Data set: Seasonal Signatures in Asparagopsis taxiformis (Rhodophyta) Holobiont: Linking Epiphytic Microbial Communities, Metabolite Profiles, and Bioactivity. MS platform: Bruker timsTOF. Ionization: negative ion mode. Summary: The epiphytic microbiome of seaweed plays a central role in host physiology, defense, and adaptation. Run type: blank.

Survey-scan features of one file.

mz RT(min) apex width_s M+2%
198.896 11.79 1.5e3 16 -
116.961 11.79 1.4e3 35 -
408.829 11.86 1.4e3 10 -
368.837 11.90 1.3e3 13 -
450.828 11.90 1.2e3 8 -
670.759 11.98 1.2e3 7 -
668.765 12.03 1.4e3 9 -
450.833 12.03 1.4e3 13 -
240.871 12.05 1.4e3 9 -
162.893 12.07 1.4e3 9 -
668.770 12.09 1.5e3 19 -
774.739 12.09 1.4e3 7 -
573.810 12.11 1.5e3 16 -
832.713 12.11 1.3e3 10 -
322.891 12.13 1.4e3 10 -
637.778 12.13 1.3e3 17 -
520.828 12.13 1.2e3 6 -
629.788 12.15 1.5e3 15 -
350.840 12.15 1.4e3 13 -
715.758 12.15 1.2e3 8 -
340.900 12.15 1.1e3 13 -
184.968 12.17 1.5e3 27 -
743.744 12.17 1.4e3 13 -
735.753 12.17 1.4e3 14 -
361.882 12.19 1.3e3 14 -
682.771 12.21 1.4e3 19 -
702.749 12.21 1.3e3 11 -
613.299 12.22 1.4e3 14 -
654.786 12.22 1.3e3 7 -
584.795 12.22 1.3e3 15 -
526.829 12.24 1.5e3 22 -
768.736 12.24 1.4e3 19 -
576.806 12.26 1.2e3 20 -
608.792 12.28 1.5e3 24 -
630.782 12.29 1.5e3 16 -
609.791 12.29 1.4e3 20 -
602.791 12.33 1.5e3 19 -
638.772 12.33 1.3e3 9 -
478.831 12.34 1.4e3 27 -
588.796 12.36 1.5e3 27 -
450.834 12.38 1.5e3 6 -
446.840 12.40 1.5e3 22 -
482.831 12.41 1.3e3 7 -
490.820 12.41 1.2e3 8 -
196.904 12.48 1.3e3 10 -
429.848 12.50 1.5e3 17 -
184.968 12.53 1.2e3 8 -
426.840 12.58 1.3e3 9 -
386.848 12.58 1.2e3 9 -
500.815 12.62 1.5e3 14 -
198.937 12.77 1.4e3 26 -
172.958 12.84 1.4e3 28 -
434.848 13.05 1.3e3 6 -
255.233 13.17 1.4e3 16 -
201.026 13.24 1.3e3 20 -
436.842 13.42 1.4e3 17 -
346.847 13.44 1.4e3 12 -
142.996 13.49 1.5e3 18 -
246.930 13.49 1.4e3 15 -
470.837 13.54 1.3e3 9 -
134.973 13.58 1.3e3 7 -
397.859 13.60 1.5e3 17 -
450.840 13.60 1.4e3 15 -
522.807 13.65 1.4e3 31 -
343.063 13.71 1.4e3 5 -
472.988 13.73 1.5e3 6 -
156.943 13.82 1.5e3 38 -
145.971 13.82 1.3e3 12 -
397.861 13.82 1.2e3 5 -
546.825 13.87 1.5e3 24 -
306.898 13.87 1.5e3 42 -
118.927 13.97 1.5e3 11 -
343.268 14.10 1.2e3 7 -
204.971 14.17 1.0e3 4 -
367.163 14.24 1.2e3 6 -
118.927 14.28 1.5e3 15 -
449.295 14.33 1.3e3 17 -
642.575 14.34 1.4e3 24 -
534.354 14.41 1.5e3 17 -
299.044 14.41 1.3e3 7 -
617.483 14.45 1.5e3 16 -
116.962 14.45 1.5e3 34 -
535.212 14.46 1.4e3 29 -
184.864 14.50 1.2e3 17 -
690.284 14.60 1.2e3 17 -
240.079 14.68 1.4e3 37 -
118.927 14.71 1.3e3 13 -
248.896 14.82 1.5e3 22 -
